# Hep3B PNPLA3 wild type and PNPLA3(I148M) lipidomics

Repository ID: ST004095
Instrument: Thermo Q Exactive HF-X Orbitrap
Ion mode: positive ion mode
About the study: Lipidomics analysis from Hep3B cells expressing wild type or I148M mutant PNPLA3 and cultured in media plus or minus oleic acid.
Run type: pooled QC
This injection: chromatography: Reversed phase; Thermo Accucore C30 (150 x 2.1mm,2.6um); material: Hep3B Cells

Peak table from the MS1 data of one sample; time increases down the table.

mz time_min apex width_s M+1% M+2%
203.9054 14.37 6.0e5 11 - -
631.5652 14.39 7.3e6 7 42 10
214.4393 14.39 1.9e6 10 - -
1544.1576 14.39 1.6e6 7 88 56
794.5662 14.40 3.7e6 9 56 -
1550.2069 14.40 2.0e6 15 101 66
1628.2538 14.40 1.2e6 8 - -
1582.1736 14.40 9.4e5 13 - -
203.6544 14.40 8.1e5 20 - -
1417.1177 14.40 7.3e5 7 101 -
833.6508 14.42 4.6e6 28 55 20
1602.2403 14.42 3.3e6 17 112 64
1578.2356 14.42 2.6e6 19 37 -
814.5413 14.42 2.3e6 6 61 -
1586.2056 14.42 2.2e6 6 118 62
814.5611 14.42 1.9e6 6 - -
789.5504 14.42 1.7e6 14 - -
812.7172 14.42 8.2e5 9 - -
629.5058 14.42 6.1e5 14 - -
1560.1935 14.43 6.1e6 11 91 62
1518.1451 14.43 3.9e6 7 90 50
1556.1613 14.43 1.5e6 11 - -
624.5552 14.43 1.3e6 9 39 -
788.2059 14.43 1.2e6 10 - -
858.6682 14.43 9.9e5 32 - -
1576.2254 14.45 4.2e6 20 - -
788.7504 14.45 1.4e6 13 - -
203.6592 14.45 7.1e5 17 - -
1508.1605 14.46 2.1e6 8 94 44
1514.1113 14.46 1.1e6 6 93 -
872.5667 14.46 8.0e5 28 - -
1558.2384 14.46 6.4e5 7 - -
782.1775 14.48 2.9e6 7 - -
795.1330 14.48 2.8e6 6 - -
808.6660 14.48 2.3e6 8 67 -
789.5331 14.48 2.2e6 26 - -
752.5716 14.48 1.9e6 5 41 -
783.1708 14.48 1.6e6 6 - -
214.4434 14.48 1.6e6 15 - -
740.6389 14.48 1.5e6 5 - -
821.4739 14.48 1.4e6 13 - -
796.1483 14.48 1.4e6 11 - -
807.8718 14.48 1.3e6 14 - -
741.6300 14.48 9.8e5 3 - -
791.6666 14.48 8.1e5 6 - -
302.7929 14.48 6.9e5 21 - -
1577.2293 14.49 4.4e6 21 - -
792.6275 14.49 3.2e6 24 - -
789.7039 14.49 2.7e6 25 - -
1557.1580 14.49 1.3e6 10 - -
830.5210 14.49 1.1e6 8 - -
830.6488 14.49 7.2e5 5 - -
844.6067 14.50 4.3e6 22 47 20
819.5942 14.50 1.6e6 24 - -
1568.1621 14.50 1.4e6 11 91 80
789.0108 14.50 6.8e5 17 - -
1354.8937 14.52 2.5e6 8 92 40
1359.8473 14.52 2.0e6 6 67 -
778.5760 14.52 1.6e6 8 - -
659.5964 14.52 1.2e6 7 - -
789.0246 14.52 1.2e6 16 - -
681.5806 14.52 8.8e5 5 - -
788.2218 14.52 8.2e5 22 - -
758.6046 14.52 7.5e5 17 - -
1337.8662 14.54 4.3e6 6 76 42
744.5541 14.54 9.9e5 8 - -
753.6121 14.54 9.3e5 39 - -
1610.2088 14.54 8.3e5 6 95 -
859.6711 14.54 5.8e5 19 - -
788.6818 14.55 7.7e6 6 - -
827.6332 14.55 1.1e6 13 - -
1150.7819 14.56 5.3e6 7 82 25
788.4799 14.56 9.0e5 9 - -
1598.2051 14.56 7.0e5 15 77 -
820.6229 14.56 6.2e5 4 - -
832.6539 14.58 2.6e6 20 - -
828.5745 14.58 9.8e5 13 - -
1172.7656 14.58 7.4e5 4 - -
788.7986 14.58 6.9e5 5 - -
413.7856 14.58 6.6e5 7 - -
806.5674 14.58 6.2e5 16 - -
794.6230 14.58 6.1e5 12 - -
848.6153 14.59 3.3e6 8 63 20
892.6060 14.59 1.2e6 8 60 -
814.5616 14.59 9.6e5 6 - -
824.1077 14.59 8.0e5 11 - -
789.5087 14.59 7.5e5 9 - -
818.5909 14.61 3.0e6 27 - -
878.5851 14.61 1.7e6 10 45 -
759.5750 14.61 1.2e6 38 - -
820.5912 14.61 7.1e5 12 - -
644.5965 14.61 6.3e5 7 - -
947.5764 14.61 6.0e5 13 - -
707.5408 14.61 6.0e5 12 - -
811.1002 14.62 9.5e5 11 - -
800.1076 14.62 9.2e5 10 - -
890.6627 14.64 8.6e5 26 - -
813.1172 14.64 6.1e5 12 - -
565.5662 14.65 6.1e6 20 36 12
783.5716 14.65 1.2e6 39 - -
809.5873 14.65 6.2e5 31 - -
859.2509 14.67 8.2e5 11 - -
766.5730 14.68 7.7e5 7 - -
782.6529 14.70 2.0e6 7 60 23
788.6840 14.70 1.4e6 10 - -
655.5648 14.70 8.1e5 7 61 -
1584.1944 14.70 5.8e5 8 119 -
1120.7695 14.70 5.7e5 5 - -
861.2483 14.70 5.7e5 10 - -
804.6334 14.71 9.7e5 9 78 49
807.6344 14.73 4.8e6 12 45 11
662.5717 14.73 1.8e6 10 41 -
1328.8764 14.73 1.5e6 7 73 37
894.6188 14.73 6.0e5 11 - -
1311.8507 14.74 2.6e6 6 71 32
1333.8330 14.74 1.1e6 6 88 39
667.5272 14.74 9.9e5 12 48 -
671.5610 14.74 6.8e5 8 39 -
718.5381 14.74 5.8e5 19 - -
840.6463 14.76 7.7e6 29 54 16
838.6304 14.76 6.5e6 20 48 -
688.5868 14.76 4.0e6 7 57 17
693.5427 14.76 2.1e6 6 47 -
709.5173 14.76 1.1e6 6 51 -
717.5435 14.76 6.5e5 5 - -
712.5860 14.77 1.1e6 7 59 -
339.2891 14.79 6.8e5 12 - -
988.7293 14.80 1.3e6 11 47 -
580.5659 14.80 6.4e5 7 47 -
686.5723 14.85 4.8e6 6 53 -
691.5269 14.86 3.6e6 6 49 -
707.4985 14.86 2.0e6 8 55 -
341.3049 14.86 8.0e5 7 - -
745.6559 14.88 4.1e6 23 43 -
781.5845 14.88 5.7e5 4 - -
227.0702 14.89 1.3e6 285 14 -
1006.8600 14.89 8.4e5 29 - -
1175.8137 14.89 6.3e5 5 60 -
734.6052 14.91 6.0e5 25 - -
723.6014 14.92 3.7e6 26 52 15
776.6157 14.92 3.4e6 25 49 14
1156.7691 14.92 3.1e6 7 77 26
1027.9127 14.92 1.1e6 16 75 -
1116.7768 14.92 1.0e6 7 74 -
654.5791 14.92 9.1e5 6 46 -
614.5863 14.92 6.0e5 7 37 -
1151.8135 14.94 3.9e6 6 65 26
707.6049 14.94 1.6e6 26 57 -
831.6941 14.94 1.3e6 16 46 17
1005.8557 14.94 1.2e6 26 - -
630.6180 14.94 1.2e6 6 42 -
868.6058 14.94 7.6e5 16 53 -
725.6866 14.94 7.3e5 30 50 -
632.5974 14.94 6.6e5 6 47 -
709.5168 14.96 2.1e6 6 50 19
729.6608 14.96 2.0e6 24 46 11
688.5872 14.97 7.6e6 6 46 13
693.5427 14.97 5.6e6 6 51 14
671.5608 14.97 1.4e6 7 55 -
761.6506 14.98 2.9e6 17 45 -
741.6136 15.01 1.4e6 6 54 -
796.6656 15.01 1.0e6 7 55 -
735.5321 15.03 4.5e6 6 46 13
697.5764 15.03 2.1e6 7 54 -
794.5671 15.03 1.0e6 8 47 -
828.6916 15.03 1.0e6 7 - -
271.1514 15.03 8.5e5 23 - -
415.3200 15.03 7.3e5 10 40 -
822.6359 15.05 2.1e6 18 59 15
821.6507 15.05 1.7e6 10 - -
631.5655 15.05 8.9e5 9 42 -
1314.0805 15.05 7.8e5 4 97 -
1484.9192 15.06 7.0e5 7 92 50
1354.8938 15.08 8.6e5 7 68 -
764.6401 15.08 7.4e5 12 - -
234.0971 15.08 5.7e5 32 - -
804.5899 15.09 7.4e6 7 51 16
1337.8668 15.09 1.3e6 6 76 57
829.6843 15.09 7.7e5 12 81 -
1160.0020 15.11 3.5e6 6 80 36
607.4694 15.11 3.1e6 6 47 10
1281.8406 15.12 2.7e6 6 84 37
1155.0466 15.12 1.7e6 5 79 28
1150.7828 15.12 1.4e6 5 81 42
1201.9921 15.12 1.1e6 6 66 45
848.6130 15.12 9.6e5 6 61 -
569.5132 15.12 7.0e5 6 - -
1181.0621 15.14 6.4e6 5 83 34
680.4805 15.14 1.9e6 20 40 14
664.4569 15.14 1.6e6 32 32 -
1228.0070 15.14 1.2e6 8 91 -
604.6000 15.14 1.1e6 6 37 -
834.6054 15.14 6.0e5 7 - -
595.5293 15.17 3.9e6 7 36 9
688.5865 15.17 3.2e6 5 42 15
1125.7975 15.17 3.2e6 6 68 30
1130.7527 15.17 1.8e6 6 62 -
679.4812 15.17 1.3e6 7 - -
214.4377 15.17 8.7e5 15 - -
723.5100 15.17 7.5e5 17 58 -
1091.7676 15.17 6.1e5 7 - -
663.4531 15.18 3.8e6 18 - -
1254.0229 15.18 1.2e6 6 81 -
367.3205 15.18 1.0e6 7 - -
676.5872 15.18 6.8e5 5 45 -
571.4607 15.20 8.1e5 290 - -
265.2524 15.21 2.2e6 8 22 -
247.2417 15.21 9.3e5 5 - -
902.8170 15.21 7.2e5 10 - -
689.5214 15.21 7.2e5 9 - -
341.1240 15.21 6.6e5 6 - -
634.8708 15.21 6.0e5 5 - -
633.8800 15.23 1.3e6 5 - -
643.3164 15.23 1.2e6 5 - -
711.5137 15.23 1.1e6 7 45 -
214.4418 15.23 6.9e5 18 - -
337.4689 15.23 6.7e5 5 - -
644.3299 15.23 6.0e5 4 - -
705.4971 15.24 2.0e6 7 56 -
1280.0388 15.24 1.7e6 5 90 50
694.5974 15.24 1.1e6 8 53 -
773.4847 15.24 6.9e5 5 - -
646.5482 15.26 3.5e6 6 31 -
1283.1115 15.26 2.0e6 5 108 57
770.6495 15.26 9.3e5 6 56 -
527.4345 15.26 7.2e5 231 - -
798.6000 15.27 7.5e6 6 40 17
1288.0645 15.27 4.4e6 5 91 39
972.7339 15.27 3.1e6 7 70 21
361.2734 15.27 2.8e6 5 25 -
836.6153 15.27 2.2e6 7 54 -
846.6374 15.27 1.9e6 21 60 -
287.2366 15.27 1.5e6 5 - -
627.5329 15.27 1.3e6 5 - -
714.6021 15.27 1.2e6 7 - -
269.2262 15.27 9.7e5 5 - -
892.6784 15.27 7.8e5 17 - -
468.3894 15.27 7.7e5 279 - -
683.5009 15.29 6.3e6 5 47 15
828.6472 15.29 3.0e6 22 52 17
570.4572 15.29 2.0e6 410 - -
824.6151 15.30 6.0e6 7 51 18
730.5740 15.30 3.2e6 7 47 -
274.2738 15.30 2.8e6 62 - -
552.5712 15.30 2.7e6 6 40 -
311.2577 15.30 9.1e5 12 - -
217.1045 15.30 6.8e5 33 - -
1312.0651 15.30 6.4e5 5 80 58
826.6795 15.32 3.5e6 7 48 12
825.6862 15.32 1.9e6 17 - -
808.6658 15.32 1.3e6 6 68 -
668.6170 15.32 1.1e6 62 - -
804.6381 15.32 1.0e6 30 - -
890.6629 15.32 8.8e5 13 - -
802.6319 15.33 7.6e6 30 - -
988.7287 15.33 7.0e5 7 60 -
688.5872 15.35 2.3e6 7 49 15
693.5434 15.35 1.9e6 5 45 15
709.5178 15.35 8.2e5 6 54 -
822.5998 15.38 1.1e6 8 47 -
747.6653 15.38 6.0e5 27 - -
723.6014 15.40 4.4e6 260 - -
1027.9124 15.40 1.2e6 24 88 -
744.6484 15.41 9.5e5 6 - -
749.6063 15.41 9.1e5 6 63 -
746.6053 15.46 1.0e6 36 - -
685.5170 15.46 1.0e6 10 42 19
802.5722 15.46 5.6e5 8 42 -
803.6349 15.47 3.9e6 33 - -
669.5428 15.47 2.8e6 9 44 12
1134.7871 15.47 2.7e6 7 64 40
664.5873 15.47 2.6e6 9 - -
946.7186 15.47 1.5e6 7 68 23
1156.7683 15.47 5.8e5 5 54 43
810.5995 15.49 2.4e6 11 51 -
866.6627 15.49 1.8e6 45 61 -
369.3513 15.49 9.8e5 16 27 -
1325.8668 15.49 7.6e5 8 72 42
642.5792 15.50 6.8e6 6 42 8
620.5975 15.50 6.1e6 6 45 10
602.5869 15.50 5.9e6 6 43 12
664.6354 15.50 2.1e6 6 - -
772.6201 15.50 2.1e6 26 - -
1265.8455 15.50 1.6e6 6 72 33
658.5531 15.50 7.0e5 6 44 -
634.6129 15.52 1.1e6 6 44 -
656.5951 15.52 6.1e5 6 - -
600.5697 15.54 1.1e6 6 43 -
271.1514 15.54 1.0e6 25 - -
892.6517 15.54 7.5e5 6 50 -
578.5870 15.55 4.8e6 6 42 8
622.6264 15.55 6.6e5 6 - -
638.5719 15.57 2.5e6 7 - -
594.5818 15.58 5.1e6 7 39 9
576.5712 15.58 4.8e6 7 41 -
616.5638 15.58 4.4e6 7 42 9
643.5270 15.58 3.2e6 8 45 11
933.2698 15.58 2.2e6 8 85 84
707.6058 15.58 1.7e6 194 - -
1005.8565 15.58 1.2e6 27 - -
638.6187 15.58 1.0e6 7 49 -
631.5272 15.60 8.2e5 6 - -
801.6774 15.61 3.0e6 17 29 -
647.4586 15.61 1.3e6 12 55 -
759.6734 15.61 7.4e5 24 - -
874.6310 15.66 2.6e6 7 66 18
822.6356 15.66 2.3e6 18 49 -
713.6646 15.66 1.6e6 11 36 -
729.6887 15.66 7.0e5 9 - -
730.6870 15.66 6.7e5 13 64 -
386.3414 15.66 5.6e5 11 - -
669.6288 15.67 5.7e6 11 47 12
686.6558 15.67 4.5e6 11 47 14
684.5687 15.67 3.4e6 5 42 16
1314.2012 15.67 3.4e6 5 88 -
649.6603 15.67 1.7e6 12 - -
972.7336 15.67 1.5e6 6 70 29
1292.2204 15.67 8.1e5 4 - -
848.6524 15.69 5.6e6 18 59 -
610.5913 15.69 1.6e6 5 35 25
771.6374 15.69 1.0e6 7 - -
652.6223 15.69 8.2e5 7 62 -
262.2529 15.69 6.5e5 5 - -
792.6706 15.70 5.5e6 6 57 16
1481.2724 15.70 1.4e6 5 72 35
638.6208 15.70 7.0e5 7 - -
608.5974 15.70 7.0e5 6 54 -
1262.1684 15.70 5.7e5 5 76 -
832.6618 15.72 6.6e6 6 61 15
576.5708 15.72 4.3e6 6 - -
594.5815 15.72 4.2e6 6 - -
617.5669 15.72 1.4e6 5 - -
821.6498 15.72 1.0e6 18 - -
650.6629 15.72 9.3e5 11 28 -
870.6270 15.72 5.8e5 20 - -
795.6734 15.73 9.4e5 16 - -
214.4380 15.73 8.9e5 18 - -
798.5981 15.73 7.2e5 7 - -
1646.3426 15.73 6.0e5 6 63 -
903.6526 15.75 1.7e6 12 - -
1626.3619 15.75 1.4e6 8 111 74
897.6349 15.75 9.4e5 14 - -
203.4230 15.75 6.8e5 14 - -
748.6208 15.76 4.9e6 19 47 12
852.6418 15.76 2.5e6 9 33 -
820.5091 15.76 1.9e6 14 - -
806.9425 15.76 1.8e6 14 - -
916.6765 15.76 1.4e6 14 58 -
814.6188 15.76 1.4e6 15 - -
426.3187 15.76 1.2e6 9 47 -
821.5238 15.76 9.4e5 14 - -
857.7199 15.76 8.8e5 13 - -
1242.0052 15.76 7.6e5 8 121 -
1648.3448 15.76 7.4e5 9 117 63
813.2644 15.76 7.2e5 9 49 -
447.3334 15.76 6.0e5 12 - -
774.6372 15.78 2.6e6 23 52 -
819.6927 15.78 1.2e6 10 52 -
807.9330 15.78 1.1e6 14 - -
836.1691 15.78 1.1e6 9 - -
672.5254 15.78 8.5e5 337 - -
833.1590 15.78 8.1e5 13 - -
813.5928 15.79 2.9e6 12 45 -
904.6571 15.79 1.2e6 12 - -
971.6395 15.79 9.3e5 12 51 -
203.4171 15.79 8.9e5 14 - -
939.8466 15.82 1.6e6 8 55 24
822.5963 15.82 1.3e6 7 58 -
633.5798 15.82 1.3e6 7 48 -
796.5846 15.82 1.1e6 9 55 -
1613.2907 15.82 7.2e5 8 117 -
1587.2770 15.82 7.1e5 8 93 -
659.5964 15.84 1.1e6 10 45 -
1444.2035 15.84 6.9e5 10 113 -
669.5982 15.85 1.2e6 6 28 -
690.6490 15.85 6.3e5 5 - -
1122.7862 15.87 4.4e6 5 77 27
848.6149 15.87 3.8e6 7 50 -
652.5872 15.87 1.6e6 7 52 -
657.5427 15.87 1.5e6 6 - -
1139.8111 15.87 1.0e6 6 71 -
1144.7700 15.87 9.0e5 5 47 -
1355.8776 15.87 8.5e5 6 72 -
1277.1319 15.87 7.8e5 5 - -
1455.2554 15.87 7.4e5 5 89 -
584.5758 15.87 6.8e5 5 - -
664.5869 15.88 4.1e6 5 - -
669.5428 15.88 2.9e6 6 38 -
664.6345 15.88 2.4e6 5 - -
658.5509 15.88 1.8e6 5 34 -
748.5838 15.88 1.4e6 8 49 -
685.5167 15.88 1.1e6 6 43 -
605.5110 15.88 7.8e5 6 - -
1262.1694 15.88 6.8e5 5 - -
339.2889 15.88 6.7e5 11 - -
1365.8988 15.88 6.4e5 5 86 -
313.2734 15.88 5.6e5 10 - -
806.6475 15.90 4.9e6 6 57 15
766.6548 15.90 4.5e6 6 54 -
690.6030 15.90 2.5e6 6 50 -
